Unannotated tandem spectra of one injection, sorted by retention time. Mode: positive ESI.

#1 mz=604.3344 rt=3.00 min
msms = [
    (87.040, 16),
    (133.084, 48),
    (144.076, 30),
    (166.088, 35),
    (177.111, 28),
    (181.047, 17),
    (188.102, 25),
    (254.142, 29),
    (291.157, 16),
    (335.183, 36),
    (365.136, 25),
    (377.154, 19),
    (593.339, 36),
    (593.864, 17),
    (601.323, 90),
    (601.840, 47),
    (602.363, 59),
    (604.334, 1000)
]

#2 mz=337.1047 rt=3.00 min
msms = [
    (83.044, 16),
    (105.027, 22),
    (120.019, 14),
    (127.084, 16),
    (176.143, 13),
    (179.076, 21),
    (191.106, 13),
    (199.091, 15),
    (205.078, 15),
    (207.128, 15),
    (229.118, 14),
    (230.065, 16),
    (283.187, 17),
    (291.157, 16),
    (293.166, 18),
    (335.091, 14),
    (335.182, 753),
    (337.105, 1000)
]

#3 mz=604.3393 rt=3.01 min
msms = [
    (89.055, 286),
    (102.065, 45),
    (124.075, 69),
    (131.067, 58),
    (133.084, 329),
    (134.085, 45),
    (146.090, 52),
    (155.097, 72),
    (177.110, 382),
    (199.123, 83),
    (221.136, 89),
    (243.153, 46),
    (265.162, 60),
    (337.100, 49),
    (365.130, 61),
    (601.326, 68),
    (601.852, 103),
    (604.335, 1000)
]

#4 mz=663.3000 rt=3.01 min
msms = [
    (121.062, 279),
    (137.056, 136),
    (139.072, 1000),
    (140.073, 78),
    (157.085, 145),
    (177.112, 91),
    (216.121, 75),
    (235.094, 113),
    (283.116, 105),
    (301.130, 449),
    (323.147, 113),
    (327.162, 97),
    (335.182, 280),
    (336.191, 116),
    (337.104, 83),
    (349.159, 101),
    (351.180, 291),
    (562.308, 86)
]

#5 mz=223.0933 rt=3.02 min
msms = [
    (83.077, 468),
    (93.063, 468),
    (99.040, 660),
    (120.087, 575),
    (121.097, 617),
    (133.037, 638),
    (139.113, 490),
    (165.087, 490),
    (167.107, 490),
    (174.989, 490),
    (178.150, 490),
    (181.116, 1000),
    (202.066, 511),
    (205.079, 553),
    (206.124, 575),
    (208.040, 596),
    (213.106, 511),
    (220.055, 809)
]

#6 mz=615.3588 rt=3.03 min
msms = [
    (89.054, 858),
    (133.083, 1000),
    (144.076, 726),
    (188.101, 848),
    (191.067, 476),
    (210.117, 377),
    (232.125, 510),
    (254.144, 456),
    (277.108, 696),
    (283.168, 740),
    (305.139, 427),
    (307.174, 461),
    (335.185, 711),
    (417.153, 814),
    (613.234, 794),
    (613.309, 368),
    (613.355, 892),
    (615.350, 466)
]

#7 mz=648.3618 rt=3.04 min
msms = [
    (89.054, 137),
    (133.082, 239),
    (177.110, 157),
    (190.116, 43),
    (199.126, 50),
    (221.138, 120),
    (305.135, 66),
    (335.184, 47),
    (337.107, 459),
    (338.108, 56),
    (351.176, 55),
    (351.216, 63),
    (365.139, 77),
    (365.190, 65),
    (367.206, 59),
    (645.349, 65),
    (646.389, 79),
    (648.362, 1000)
]

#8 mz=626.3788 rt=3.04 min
msms = [
    (87.040, 30),
    (89.055, 93),
    (133.084, 125),
    (134.088, 35),
    (167.067, 33),
    (177.109, 122),
    (221.136, 30),
    (243.152, 65),
    (295.147, 29),
    (337.105, 27),
    (365.136, 57),
    (541.008, 90),
    (622.027, 43),
    (623.035, 1000),
    (623.292, 27),
    (623.336, 38),
    (624.035, 211),
    (624.321, 27)
]

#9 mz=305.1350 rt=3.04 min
msms = [
    (90.975, 23),
    (109.065, 23),
    (113.086, 20),
    (141.088, 24),
    (187.112, 34),
    (189.129, 57),
    (208.122, 29),
    (249.147, 22),
    (258.109, 22),
    (269.178, 28),
    (272.155, 25),
    (283.053, 29),
    (286.175, 52),
    (289.189, 21),
    (296.078, 23),
    (303.127, 20),
    (303.184, 46),
    (305.136, 1000)
]

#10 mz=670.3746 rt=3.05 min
msms = [
    (81.028, 43),
    (89.054, 67),
    (133.082, 55),
    (151.034, 49),
    (163.072, 176),
    (164.078, 47),
    (177.088, 287),
    (195.098, 42),
    (221.117, 386),
    (222.119, 58),
    (243.151, 48),
    (367.203, 50),
    (381.192, 40),
    (659.382, 69),
    (667.372, 58),
    (667.893, 136),
    (668.394, 175),
    (670.376, 1000)
]

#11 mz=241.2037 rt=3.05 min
msms = [
    (81.064, 94),
    (124.118, 74),
    (138.099, 97),
    (139.075, 94),
    (140.139, 70),
    (183.129, 101),
    (187.107, 72),
    (191.067, 58),
    (196.126, 72),
    (200.071, 64),
    (205.123, 136),
    (211.077, 72),
    (215.092, 86),
    (222.155, 119),
    (223.130, 160),
    (225.145, 66),
    (236.024, 62),
    (241.204, 1000)
]

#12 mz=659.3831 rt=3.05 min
msms = [
    (89.055, 234),
    (107.043, 121),
    (133.084, 266),
    (144.076, 168),
    (165.089, 128),
    (177.089, 191),
    (181.047, 1000),
    (182.054, 180),
    (199.061, 144),
    (281.154, 248),
    (337.103, 123),
    (343.102, 310),
    (349.198, 141),
    (365.140, 135),
    (365.214, 128),
    (656.343, 262),
    (656.853, 143),
    (657.362, 139)
]

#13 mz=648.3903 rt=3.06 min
msms = [
    (89.050, 134),
    (124.076, 81),
    (133.083, 179),
    (177.111, 174),
    (199.118, 89),
    (221.136, 94),
    (265.164, 104),
    (333.166, 85),
    (335.187, 197),
    (337.105, 1000),
    (338.113, 80),
    (351.205, 69),
    (365.136, 131),
    (367.205, 83),
    (381.168, 66),
    (645.355, 121),
    (645.868, 115),
    (646.394, 69)
]

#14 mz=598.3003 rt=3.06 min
msms = [
    (107.047, 97),
    (121.024, 230),
    (184.072, 872),
    (187.108, 131),
    (281.154, 302),
    (283.080, 277),
    (283.111, 126),
    (283.166, 167),
    (284.085, 104),
    (295.097, 112),
    (317.176, 92),
    (337.100, 185),
    (349.178, 103),
    (351.148, 92),
    (404.145, 106),
    (595.337, 611),
    (596.348, 261),
    (598.295, 1000)
]

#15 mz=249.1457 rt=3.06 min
msms = [
    (95.080, 14),
    (119.084, 13),
    (125.094, 15),
    (129.049, 18),
    (137.020, 11),
    (155.069, 10),
    (173.128, 10),
    (190.087, 11),
    (191.066, 10),
    (203.128, 11),
    (210.099, 15),
    (215.021, 16),
    (218.092, 11),
    (227.055, 11),
    (228.072, 11),
    (228.103, 30),
    (236.116, 10),
    (249.146, 1000)
]

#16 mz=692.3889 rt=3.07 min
msms = [
    (83.045, 54),
    (89.054, 77),
    (97.062, 64),
    (133.085, 118),
    (144.074, 83),
    (155.088, 58),
    (177.110, 134),
    (188.105, 96),
    (337.199, 45),
    (351.211, 82),
    (365.158, 61),
    (365.196, 55),
    (435.238, 46),
    (681.404, 56),
    (689.394, 54),
    (689.917, 236),
    (690.366, 50),
    (692.388, 1000)
]

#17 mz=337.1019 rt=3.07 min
msms = [
    (105.026, 15),
    (137.100, 14),
    (145.100, 17),
    (146.088, 13),
    (153.090, 13),
    (181.079, 25),
    (189.122, 22),
    (203.063, 13),
    (209.159, 14),
    (292.163, 18),
    (299.196, 20),
    (314.691, 15),
    (320.210, 22),
    (335.111, 27),
    (335.144, 38),
    (335.181, 206),
    (335.227, 29),
    (337.105, 1000)
]

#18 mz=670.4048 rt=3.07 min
msms = [
    (89.053, 492),
    (133.085, 555),
    (151.038, 297),
    (151.075, 377),
    (163.073, 852),
    (175.097, 284),
    (177.090, 771),
    (177.109, 610),
    (193.124, 246),
    (195.096, 309),
    (221.115, 1000),
    (283.151, 267),
    (361.144, 292),
    (367.200, 242),
    (491.280, 242),
    (667.324, 318),
    (667.865, 301),
    (668.372, 360)
]

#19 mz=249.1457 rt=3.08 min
msms = [
    (81.066, 21),
    (97.095, 24),
    (107.088, 19),
    (123.103, 32),
    (130.070, 20),
    (135.076, 27),
    (148.996, 21),
    (168.995, 21),
    (177.057, 25),
    (179.075, 21),
    (186.043, 20),
    (207.073, 22),
    (215.021, 25),
    (217.041, 20),
    (227.086, 29),
    (227.110, 23),
    (231.133, 35),
    (249.145, 1000)
]

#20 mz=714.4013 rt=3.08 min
msms = [
    (83.043, 61),
    (89.055, 44),
    (166.088, 48),
    (177.102, 44),
    (201.130, 52),
    (221.131, 82),
    (263.169, 44),
    (312.684, 44),
    (371.091, 45),
    (405.176, 52),
    (486.588, 50),
    (505.200, 51),
    (703.400, 84),
    (711.374, 79),
    (711.896, 70),
    (711.934, 71),
    (712.432, 131),
    (714.400, 1000)
]

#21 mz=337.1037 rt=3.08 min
msms = [
    (149.095, 10),
    (156.107, 12),
    (163.050, 12),
    (189.118, 11),
    (247.127, 12),
    (249.139, 11),
    (259.129, 12),
    (261.146, 10),
    (265.070, 14),
    (285.144, 11),
    (293.111, 15),
    (306.110, 11),
    (318.178, 12),
    (321.197, 14),
    (329.684, 12),
    (333.853, 12),
    (335.184, 157),
    (337.105, 1000)
]

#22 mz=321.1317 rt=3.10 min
msms = [
    (109.058, 26),
    (125.091, 21),
    (137.059, 26),
    (137.127, 25),
    (138.101, 21),
    (141.088, 28),
    (189.128, 27),
    (199.123, 28),
    (244.096, 29),
    (259.100, 21),
    (265.101, 35),
    (285.199, 26),
    (287.198, 21),
    (303.157, 34),
    (303.192, 32),
    (310.191, 35),
    (319.145, 64),
    (321.132, 1000)
]

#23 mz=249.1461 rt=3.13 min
msms = [
    (83.042, 30),
    (133.099, 27),
    (151.981, 30),
    (177.084, 39),
    (179.063, 33),
    (213.151, 50),
    (214.094, 32),
    (214.993, 19),
    (215.140, 32),
    (223.174, 24),
    (227.039, 28),
    (233.154, 19),
    (249.146, 1000)
]

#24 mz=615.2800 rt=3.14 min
msms = [
    (121.062, 272),
    (139.073, 1000),
    (140.072, 76),
    (157.081, 82),
    (205.109, 87),
    (281.158, 70),
    (283.113, 91),
    (297.150, 107),
    (301.126, 842),
    (337.098, 79),
    (359.143, 100),
    (365.138, 74),
    (389.185, 84),
    (391.206, 83),
    (425.238, 72),
    (612.302, 127),
    (612.342, 158),
    (613.316, 112)
]

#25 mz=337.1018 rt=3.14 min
msms = [
    (113.055, 14),
    (121.060, 16),
    (162.104, 9),
    (179.144, 12),
    (204.055, 11),
    (211.066, 12),
    (236.188, 10),
    (259.092, 10),
    (265.134, 12),
    (268.072, 10),
    (279.156, 9),
    (315.056, 10),
    (319.158, 15),
    (320.232, 11),
    (335.143, 65),
    (335.183, 188),
    (335.221, 19),
    (337.105, 1000)
]

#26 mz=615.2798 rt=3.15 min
msms = [
    (121.063, 234),
    (139.072, 1000),
    (140.076, 255),
    (149.058, 133),
    (157.085, 109),
    (283.118, 122),
    (287.182, 109),
    (301.131, 702),
    (329.135, 140),
    (337.104, 135),
    (357.140, 150),
    (391.211, 223),
    (405.186, 140),
    (571.046, 124),
    (612.317, 264),
    (613.245, 124),
    (613.352, 275),
    (615.284, 137)
]

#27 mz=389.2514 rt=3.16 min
msms = [
    (149.096, 44),
    (175.881, 26),
    (181.107, 35),
    (191.108, 22),
    (215.066, 26),
    (219.089, 29),
    (265.088, 33),
    (286.239, 24),
    (293.213, 26),
    (317.249, 23),
    (319.113, 29),
    (337.100, 23),
    (347.183, 24),
    (354.263, 35),
    (369.136, 52),
    (373.183, 38),
    (387.190, 23),
    (389.252, 1000)
]

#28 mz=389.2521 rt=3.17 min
msms = [
    (119.080, 20),
    (123.113, 19),
    (127.111, 20),
    (133.082, 19),
    (143.068, 20),
    (172.054, 20),
    (173.131, 23),
    (205.096, 21),
    (231.063, 25),
    (231.138, 27),
    (296.124, 19),
    (298.176, 20),
    (313.173, 20),
    (335.221, 22),
    (371.215, 29),
    (387.190, 25),
    (387.274, 23),
    (389.254, 1000)
]

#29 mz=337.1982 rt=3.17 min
msms = [
    (121.101, 13),
    (149.057, 13),
    (149.099, 14),
    (180.099, 13),
    (197.133, 14),
    (201.051, 14),
    (209.141, 17),
    (223.096, 16),
    (226.107, 16),
    (238.100, 16),
    (251.133, 19),
    (263.124, 18),
    (301.176, 18),
    (319.191, 27),
    (335.181, 235),
    (335.226, 16),
    (335.652, 15),
    (337.198, 1000)
]

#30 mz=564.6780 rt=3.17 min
msms = [
    (110.051, 130),
    (124.078, 130),
    (133.082, 309),
    (165.094, 123),
    (177.110, 269),
    (221.114, 139),
    (221.136, 204),
    (233.077, 210),
    (309.169, 130),
    (323.117, 151),
    (333.197, 151),
    (337.103, 1000),
    (353.169, 130),
    (365.140, 170),
    (367.172, 167),
    (489.260, 154),
    (544.304, 164),
    (561.264, 120)
]

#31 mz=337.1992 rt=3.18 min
msms = [
    (133.099, 18),
    (148.083, 18),
    (151.107, 18),
    (164.077, 19),
    (183.075, 15),
    (197.133, 15),
    (216.119, 15),
    (234.103, 14),
    (234.124, 15),
    (237.162, 17),
    (244.124, 15),
    (259.165, 16),
    (262.099, 17),
    (279.156, 24),
    (321.241, 17),
    (335.137, 33),
    (335.185, 226),
    (337.198, 1000)
]

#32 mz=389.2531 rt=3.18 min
msms = [
    (121.061, 77),
    (135.078, 121),
    (155.106, 96),
    (181.046, 57),
    (203.067, 77),
    (234.084, 58),
    (242.284, 55),
    (263.121, 67),
    (279.240, 115),
    (283.082, 57),
    (315.152, 78),
    (333.168, 96),
    (339.131, 63),
    (354.264, 63),
    (371.214, 98),
    (387.199, 133),
    (387.235, 75),
    (389.253, 1000)
]

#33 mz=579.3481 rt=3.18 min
msms = [
    (89.056, 306),
    (133.083, 415),
    (155.095, 187),
    (167.071, 163),
    (169.088, 132),
    (337.104, 352),
    (337.197, 199),
    (338.114, 153),
    (351.211, 174),
    (353.210, 137),
    (365.135, 179),
    (365.175, 161),
    (366.140, 215),
    (367.150, 155),
    (367.200, 215),
    (569.748, 174),
    (577.334, 800),
    (579.348, 1000)
]

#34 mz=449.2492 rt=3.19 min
msms = [
    (139.069, 75),
    (151.073, 49),
    (157.085, 50),
    (177.088, 73),
    (189.127, 54),
    (227.128, 145),
    (233.079, 90),
    (245.138, 62),
    (263.082, 65),
    (335.181, 52),
    (411.199, 89),
    (412.203, 59),
    (413.236, 49),
    (429.222, 88),
    (431.226, 111),
    (433.261, 77),
    (447.239, 288),
    (449.252, 1000)
]

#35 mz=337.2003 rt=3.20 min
msms = [
    (125.093, 31),
    (151.036, 28),
    (173.129, 19),
    (191.104, 32),
    (202.087, 28),
    (235.119, 21),
    (245.196, 21),
    (259.066, 21),
    (264.149, 33),
    (270.088, 21),
    (302.180, 20),
    (303.155, 19),
    (319.144, 36),
    (319.189, 22),
    (321.200, 31),
    (335.135, 30),
    (335.181, 288),
    (337.199, 1000)
]

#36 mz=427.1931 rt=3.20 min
msms = [
    (125.057, 141),
    (125.090, 79),
    (127.107, 108),
    (153.088, 101),
    (167.107, 76),
    (175.096, 72),
    (179.106, 93),
    (189.114, 74),
    (227.061, 72),
    (227.126, 76),
    (231.111, 72),
    (251.129, 74),
    (291.190, 79),
    (407.248, 93),
    (407.267, 89),
    (425.212, 276),
    (425.253, 436),
    (427.195, 1000)
]

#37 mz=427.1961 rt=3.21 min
msms = [
    (149.055, 30),
    (167.106, 39),
    (193.126, 32),
    (197.084, 40),
    (205.121, 37),
    (206.120, 32),
    (207.136, 30),
    (209.147, 41),
    (223.135, 42),
    (280.146, 32),
    (331.182, 49),
    (368.191, 37),
    (381.170, 39),
    (407.240, 43),
    (409.216, 70),
    (425.214, 165),
    (425.244, 153),
    (427.195, 1000)
]

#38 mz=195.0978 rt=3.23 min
msms = [
    (105.030, 94),
    (107.083, 49),
    (108.079, 88),
    (133.099, 43),
    (135.115, 98),
    (148.118, 35),
    (151.039, 51),
    (151.079, 73),
    (153.012, 35),
    (169.031, 43),
    (171.968, 47),
    (172.074, 55),
    (175.143, 45),
    (177.128, 49),
    (179.088, 35),
    (192.072, 39),
    (193.034, 35),
    (195.099, 1000)
]

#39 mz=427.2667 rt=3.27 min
msms = [
    (127.075, 66),
    (151.113, 60),
    (166.092, 73),
    (181.125, 58),
    (207.146, 77),
    (223.131, 71),
    (255.019, 74),
    (308.120, 82),
    (321.689, 73),
    (391.249, 65),
    (407.206, 68),
    (407.262, 71),
    (408.232, 68),
    (411.248, 69),
    (412.199, 63),
    (425.214, 322),
    (425.252, 216),
    (427.267, 1000)
]

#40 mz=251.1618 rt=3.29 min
msms = [
    (83.047, 27),
    (95.080, 27),
    (117.062, 26),
    (125.092, 28),
    (149.129, 28),
    (171.088, 33),
    (174.137, 31),
    (176.981, 25),
    (179.078, 28),
    (191.110, 26),
    (195.030, 30),
    (197.047, 34),
    (213.049, 28),
    (219.057, 26),
    (233.151, 79),
    (235.134, 51),
    (249.147, 41),
    (251.160, 1000)
]

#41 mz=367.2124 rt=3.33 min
msms = [
    (125.094, 49),
    (163.079, 38),
    (167.101, 40),
    (191.105, 45),
    (191.159, 34),
    (201.148, 93),
    (203.166, 60),
    (209.117, 36),
    (243.100, 61),
    (251.107, 51),
    (267.051, 33),
    (285.102, 40),
    (349.212, 55),
    (365.137, 477),
    (365.188, 182),
    (365.230, 151),
    (365.285, 42),
    (367.209, 1000)
]

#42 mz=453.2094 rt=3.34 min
msms = [
    (149.066, 25),
    (209.076, 49),
    (209.110, 31),
    (221.119, 34),
    (251.118, 40),
    (261.115, 33),
    (291.115, 25),
    (335.180, 219),
    (337.204, 27),
    (340.130, 32),
    (349.196, 31),
    (393.223, 118),
    (394.231, 28),
    (433.217, 25),
    (433.257, 55),
    (450.250, 103),
    (451.268, 1000),
    (453.211, 787)
]

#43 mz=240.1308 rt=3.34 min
msms = [
    (105.030, 225),
    (106.034, 19),
    (163.073, 1000),
    (164.075, 102)
]

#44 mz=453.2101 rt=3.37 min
msms = [
    (149.059, 36),
    (164.078, 32),
    (207.104, 31),
    (211.079, 30),
    (261.107, 39),
    (291.157, 56),
    (309.173, 36),
    (334.666, 32),
    (335.178, 152),
    (345.184, 33),
    (351.214, 30),
    (387.212, 32),
    (393.230, 39),
    (433.273, 32),
    (450.312, 41),
    (451.268, 1000),
    (451.325, 41),
    (453.209, 488)
]

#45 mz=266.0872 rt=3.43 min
msms = [
    (105.028, 534),
    (106.032, 123),
    (137.095, 132),
    (163.072, 251),
    (182.973, 94),
    (197.008, 87),
    (200.986, 107),
    (207.027, 94),
    (209.027, 119),
    (210.989, 91),
    (212.976, 185),
    (230.992, 126),
    (235.002, 185),
    (244.104, 87),
    (249.150, 139),
    (251.019, 171),
    (253.016, 1000),
    (254.017, 180)
]

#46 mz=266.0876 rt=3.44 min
msms = [
    (105.029, 568),
    (106.031, 154),
    (117.094, 164),
    (134.055, 130),
    (155.107, 158),
    (163.077, 294),
    (182.973, 322),
    (196.950, 202),
    (200.983, 277),
    (201.984, 120),
    (203.055, 127),
    (203.137, 134),
    (212.983, 223),
    (248.172, 202),
    (249.143, 161),
    (251.022, 192),
    (253.015, 1000),
    (254.024, 301)
]

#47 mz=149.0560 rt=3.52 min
msms = [
    (93.064, 14),
    (105.030, 167),
    (106.039, 19),
    (109.061, 9),
    (149.057, 1000)
]

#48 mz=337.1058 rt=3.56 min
msms = [
    (97.062, 12),
    (99.035, 13),
    (135.080, 17),
    (174.116, 11),
    (181.102, 14),
    (203.104, 13),
    (207.098, 14),
    (240.081, 19),
    (243.161, 14),
    (249.086, 11),
    (293.104, 11),
    (296.144, 12),
    (315.048, 11),
    (318.234, 16),
    (335.141, 21),
    (335.181, 159),
    (335.221, 79),
    (337.105, 1000)
]

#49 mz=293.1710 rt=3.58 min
msms = [
    (93.068, 104),
    (97.061, 130),
    (99.040, 99),
    (100.083, 108),
    (107.084, 99),
    (109.097, 176),
    (123.036, 359),
    (151.072, 101),
    (157.100, 116),
    (165.088, 118),
    (183.096, 188),
    (235.131, 231),
    (239.178, 140),
    (275.198, 106),
    (277.211, 205),
    (286.134, 111),
    (291.136, 111),
    (293.170, 1000)
]

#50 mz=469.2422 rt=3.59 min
msms = [
    (119.084, 62),
    (125.093, 69),
    (177.083, 59),
    (189.109, 69),
    (211.181, 59),
    (225.114, 89),
    (231.140, 61),
    (233.081, 180),
    (261.109, 431),
    (267.157, 59),
    (326.166, 75),
    (395.192, 74),
    (436.166, 59),
    (466.257, 92),
    (466.351, 71),
    (467.224, 302),
    (467.257, 525),
    (469.240, 1000)
]

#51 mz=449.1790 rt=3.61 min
msms = [
    (133.063, 52),
    (139.111, 38),
    (185.114, 47),
    (203.123, 56),
    (227.127, 149),
    (228.141, 32),
    (241.143, 145),
    (245.138, 80),
    (249.150, 32),
    (259.155, 109),
    (333.093, 40),
    (351.207, 42),
    (411.236, 118),
    (429.251, 228),
    (430.249, 80),
    (447.238, 246),
    (447.273, 148),
    (449.178, 1000)
]

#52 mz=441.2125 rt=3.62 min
msms = [
    (131.086, 122),
    (149.060, 168),
    (159.114, 171),
    (175.108, 138),
    (181.120, 144),
    (201.126, 203),
    (233.077, 252),
    (255.023, 122),
    (267.117, 125),
    (294.115, 160),
    (312.125, 323),
    (313.137, 165),
    (321.177, 171),
    (375.176, 149),
    (425.256, 141),
    (439.191, 434),
    (439.230, 1000),
    (441.217, 455)
]

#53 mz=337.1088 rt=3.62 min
msms = [
    (99.073, 25),
    (136.998, 13),
    (149.056, 17),
    (165.087, 14),
    (167.105, 26),
    (169.080, 16),
    (171.120, 17),
    (181.060, 17),
    (205.115, 13),
    (217.055, 12),
    (222.055, 12),
    (243.132, 12),
    (277.042, 12),
    (297.152, 12),
    (319.154, 19),
    (319.190, 22),
    (335.184, 168),
    (337.104, 1000)
]

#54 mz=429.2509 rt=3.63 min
msms = [
    (117.088, 180),
    (125.094, 98),
    (149.058, 1000),
    (155.103, 101),
    (157.099, 111),
    (159.063, 356),
    (179.114, 119),
    (199.107, 217),
    (219.145, 108),
    (227.124, 113),
    (351.142, 335),
    (375.212, 111),
    (409.233, 98),
    (413.204, 157),
    (413.258, 167),
    (427.238, 219),
    (427.280, 103),
    (429.253, 505)
]

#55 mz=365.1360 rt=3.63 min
msms = [
    (121.095, 20),
    (149.054, 32),
    (154.094, 21),
    (189.126, 25),
    (195.097, 22),
    (221.115, 32),
    (241.140, 20),
    (243.103, 50),
    (263.091, 22),
    (289.106, 31),
    (307.195, 20),
    (319.224, 21),
    (331.196, 29),
    (347.216, 36),
    (348.249, 21),
    (363.183, 45),
    (363.211, 163),
    (365.139, 1000)
]

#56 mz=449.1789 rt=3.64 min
msms = [
    (123.038, 13),
    (133.063, 25),
    (140.036, 13),
    (149.055, 25),
    (205.086, 16),
    (219.118, 13),
    (275.073, 16),
    (333.093, 47),
    (333.205, 21),
    (334.095, 13),
    (351.217, 26),
    (391.215, 15),
    (411.240, 23),
    (429.251, 34),
    (431.290, 14),
    (447.233, 103),
    (447.268, 72),
    (449.178, 1000)
]

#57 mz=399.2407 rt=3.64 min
msms = [
    (109.098, 185),
    (155.104, 106),
    (159.084, 92),
    (171.098, 129),
    (173.111, 92),
    (181.091, 104),
    (192.091, 104),
    (219.129, 115),
    (227.124, 280),
    (240.227, 143),
    (287.199, 106),
    (295.983, 101),
    (297.098, 92),
    (317.150, 92),
    (347.951, 92),
    (379.251, 98),
    (397.217, 190),
    (399.240, 1000)
]

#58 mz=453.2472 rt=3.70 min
msms = [
    (149.102, 59),
    (155.063, 52),
    (209.112, 51),
    (223.125, 51),
    (251.127, 69),
    (253.143, 75),
    (265.140, 64),
    (267.120, 113),
    (267.158, 56),
    (393.163, 76),
    (393.214, 80),
    (433.269, 84),
    (450.256, 65),
    (450.294, 57),
    (451.180, 207),
    (451.232, 264),
    (451.272, 477),
    (453.244, 1000)
]

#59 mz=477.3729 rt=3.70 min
msms = [
    (172.137, 102),
    (181.122, 122),
    (233.068, 102),
    (238.150, 367),
    (239.141, 105),
    (240.233, 900),
    (253.145, 107),
    (261.107, 152),
    (291.158, 127),
    (293.148, 127),
    (301.148, 135),
    (431.261, 112),
    (441.286, 97),
    (443.278, 107),
    (461.299, 140),
    (475.244, 435),
    (475.281, 510),
    (477.370, 1000)
]

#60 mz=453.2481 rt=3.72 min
msms = [
    (111.076, 107),
    (155.104, 94),
    (183.097, 101),
    (189.114, 94),
    (227.127, 284),
    (228.130, 107),
    (235.130, 132),
    (292.163, 101),
    (297.163, 136),
    (305.180, 110),
    (311.119, 98),
    (334.179, 89),
    (335.184, 92),
    (405.165, 94),
    (450.248, 145),
    (451.205, 208),
    (451.266, 893),
    (453.247, 1000)
]

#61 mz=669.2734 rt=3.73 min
msms = [
    (145.045, 14),
    (185.138, 13),
    (227.143, 25),
    (337.105, 71),
    (353.095, 74),
    (353.183, 14),
    (429.185, 22),
    (489.201, 22),
    (549.232, 54),
    (550.240, 22),
    (609.253, 160),
    (610.251, 43),
    (611.258, 32),
    (665.343, 13),
    (666.374, 18),
    (667.256, 23),
    (667.332, 79),
    (669.274, 1000)
]

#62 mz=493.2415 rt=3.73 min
msms = [
    (137.058, 20),
    (175.116, 25),
    (183.102, 37),
    (283.154, 18),
    (286.129, 19),
    (291.189, 33),
    (293.178, 20),
    (305.156, 19),
    (339.193, 18),
    (340.147, 22),
    (404.178, 18),
    (477.319, 25),
    (490.187, 19),
    (490.281, 48),
    (491.222, 43),
    (491.264, 108),
    (491.295, 140),
    (493.242, 1000)
]

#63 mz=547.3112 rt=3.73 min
msms = [
    (143.103, 159),
    (213.106, 154),
    (227.125, 332),
    (233.077, 233),
    (245.136, 166),
    (261.112, 180),
    (337.107, 1000),
    (338.106, 364),
    (355.209, 265),
    (359.207, 309),
    (374.223, 154),
    (387.207, 313),
    (387.237, 230),
    (388.240, 164),
    (511.299, 212),
    (529.296, 389),
    (545.271, 343),
    (545.339, 512)
]

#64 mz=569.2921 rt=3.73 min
msms = [
    (125.091, 103),
    (195.034, 48),
    (227.155, 48),
    (261.110, 56),
    (261.147, 61),
    (267.155, 59),
    (275.201, 47),
    (334.175, 67),
    (371.205, 52),
    (375.217, 48),
    (401.218, 70),
    (517.318, 101),
    (537.356, 52),
    (566.301, 82),
    (566.375, 271),
    (567.313, 296),
    (567.361, 185),
    (569.295, 1000)
]

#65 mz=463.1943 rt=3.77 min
msms = [
    (165.127, 17),
    (181.117, 20),
    (209.108, 21),
    (233.081, 37),
    (239.153, 16),
    (295.152, 24),
    (303.192, 20),
    (304.165, 16),
    (347.111, 38),
    (348.111, 16),
    (447.229, 16),
    (449.302, 29),
    (451.946, 17),
    (460.275, 20),
    (461.207, 48),
    (461.250, 108),
    (461.287, 74),
    (463.192, 1000)
]

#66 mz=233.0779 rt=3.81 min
msms = [
    (79.047, 21),
    (91.944, 22),
    (137.093, 20),
    (145.016, 23),
    (152.058, 18),
    (153.068, 22),
    (158.047, 28),
    (169.062, 29),
    (171.046, 25),
    (172.082, 24),
    (179.002, 16),
    (179.066, 23),
    (197.014, 20),
    (204.939, 30),
    (209.102, 21),
    (219.096, 28),
    (230.106, 63),
    (233.076, 1000)
]

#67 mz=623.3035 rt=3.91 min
msms = [
    (245.937, 39),
    (393.969, 55),
    (413.979, 58),
    (435.200, 58),
    (475.993, 50),
    (477.988, 85),
    (540.005, 235),
    (558.016, 98),
    (621.324, 58),
    (621.370, 67),
    (621.416, 173),
    (623.304, 1000)
]

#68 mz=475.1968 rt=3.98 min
msms = [
    (89.055, 97),
    (117.088, 166),
    (131.082, 128),
    (149.023, 329),
    (149.056, 1000),
    (163.073, 679),
    (173.127, 99),
    (175.105, 101),
    (190.058, 81),
    (193.085, 259),
    (225.132, 93),
    (263.081, 128),
    (275.130, 104),
    (355.167, 104),
    (415.189, 321),
    (456.281, 85),
    (473.256, 387),
    (473.306, 199)
]

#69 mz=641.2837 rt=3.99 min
msms = [
    (123.040, 156),
    (129.085, 149),
    (181.104, 156),
    (227.053, 193),
    (227.125, 483),
    (227.156, 186),
    (228.137, 182),
    (247.174, 275),
    (263.077, 249),
    (399.235, 178),
    (405.217, 204),
    (435.195, 182),
    (453.182, 769),
    (470.205, 167),
    (471.190, 164),
    (471.258, 204),
    (638.333, 401),
    (639.332, 1000)
]

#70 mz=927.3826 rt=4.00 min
msms = [
    (183.098, 11),
    (247.144, 12),
    (305.191, 14),
    (365.212, 27),
    (426.218, 11),
    (463.241, 11),
    (573.329, 12),
    (611.285, 14),
    (627.284, 15),
    (641.279, 18),
    (807.336, 45),
    (808.352, 28),
    (809.334, 17),
    (826.846, 11),
    (867.363, 150),
    (868.365, 53),
    (869.366, 32),
    (927.382, 1000)
]

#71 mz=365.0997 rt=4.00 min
msms = [
    (97.057, 65),
    (115.881, 67),
    (117.069, 69),
    (162.980, 97),
    (163.074, 91),
    (167.102, 71),
    (180.989, 464),
    (199.001, 77),
    (235.095, 124),
    (237.048, 138),
    (255.062, 85),
    (271.187, 81),
    (331.219, 75),
    (348.160, 67),
    (349.216, 67),
    (363.185, 120),
    (363.217, 487),
    (365.105, 1000)
]

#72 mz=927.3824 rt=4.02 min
msms = [
    (268.263, 240),
    (269.265, 37),
    (270.266, 13),
    (365.216, 17),
    (371.328, 353),
    (372.330, 88),
    (373.326, 10),
    (393.310, 44),
    (394.314, 10),
    (485.250, 11),
    (567.258, 14),
    (747.311, 16),
    (807.331, 31),
    (807.391, 13),
    (867.361, 132),
    (868.370, 59),
    (869.376, 17),
    (927.382, 1000)
]

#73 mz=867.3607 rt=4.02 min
msms = [
    (245.136, 57),
    (268.264, 821),
    (269.267, 193),
    (305.186, 36),
    (371.327, 1000),
    (372.330, 198),
    (373.337, 38),
    (390.298, 41),
    (393.311, 375),
    (394.309, 81),
    (395.318, 36),
    (449.250, 43),
    (729.117, 38),
    (747.319, 65),
    (807.342, 106),
    (808.347, 81),
    (865.429, 51),
    (867.359, 917)
]

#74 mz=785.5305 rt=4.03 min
msms = [
    (268.264, 1000),
    (269.268, 193),
    (270.273, 16),
    (371.264, 13),
    (371.328, 983),
    (372.330, 268),
    (373.331, 40),
    (437.192, 48),
    (783.411, 15)
]

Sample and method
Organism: Homo sapiens
Acquired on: maXis
Material: skin
Clinical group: healthy
Data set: DrugMetabolism
Keywords: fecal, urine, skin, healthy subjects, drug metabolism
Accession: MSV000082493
